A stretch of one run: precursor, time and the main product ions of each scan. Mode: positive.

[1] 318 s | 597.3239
**small peaks (<10%)** 140.0670, 190.1107, 191.0658, 311.1808, 545.3901
**mid-size peaks (10-30%)** 211.0927, 409.2211, 437.2112, 595.3433
**big peaks (>30%)** 597.3231

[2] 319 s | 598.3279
**mid-size peaks (10-30%)** 171.1015, 223.0961, 227.1302, 264.0413, 408.3774, 437.2119, 454.3056, 583.3549
**big peaks (>30%)** 409.2185, 598.3250

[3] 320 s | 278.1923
**mid-size peaks (10-30%)** 92.0554, 121.0951, 143.0852, 212.0713, 233.1268, 233.1511, 267.1255
**big peaks (>30%)** 149.0724, 260.1727, 278.1888

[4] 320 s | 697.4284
**mid-size peaks (10-30%)** 126.0672, 165.0980, 438.1928, 441.2526, 453.2722, 459.1914, 491.3220, 509.3358, 593.9803
**big peaks (>30%)** 697.4252

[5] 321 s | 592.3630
**big peaks (>30%)** 109.1044, 157.0951, 204.7590, 209.1603, 228.1261, 253.0396, 385.2259, 459.3064, 491.2470, 590.4053

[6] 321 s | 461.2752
**big peaks (>30%)** 202.0853, 225.1735, 227.1303, 245.1404, 261.1131, 273.1676, 274.1764, 419.0886, 443.2716, 444.2686

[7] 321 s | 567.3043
**big peaks (>30%)** 205.0805, 261.1098, 271.1695, 365.1848, 402.3337, 408.7672, 453.2596, 535.2424, 565.3312, 567.3079

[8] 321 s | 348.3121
**big peaks (>30%)** 96.0441, 101.0624, 151.1085, 201.1436, 212.0626, 263.0827, 278.8905, 297.2019, 329.1745, 329.2214

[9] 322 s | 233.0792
**small peaks (<10%)** 193.0853
**mid-size peaks (10-30%)** 137.1322, 137.9716, 208.9189, 215.1307, 217.1063
**big peaks (>30%)** 96.0928, 151.0694, 214.1508, 233.0781

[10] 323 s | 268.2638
**mid-size peaks (10-30%)** 95.0860, 98.9748, 117.8920, 153.0969, 166.0907, 171.0981, 236.0814, 244.8410, 254.1002
**big peaks (>30%)** 268.2653

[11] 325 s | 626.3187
**big peaks (>30%)** 129.1018, 140.0693, 163.1124, 227.1255, 301.2112, 409.2293, 437.2158, 466.9297, 624.3259, 626.3239

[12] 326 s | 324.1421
**big peaks (>30%)** 101.0243, 140.1469, 155.0015, 165.0724, 211.1024, 263.1986, 277.1365, 291.1938, 305.2232, 324.1427

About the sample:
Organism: Homo sapiens
MS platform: maXis
Sample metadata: clinical group: psoriasis; method: C18 reverse phase, ESI positive, maXis; material: skin swab; extract: ethanol-water (1:1)
Data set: Metabolites of psoriasis vs healthy skin Pilot study
Repository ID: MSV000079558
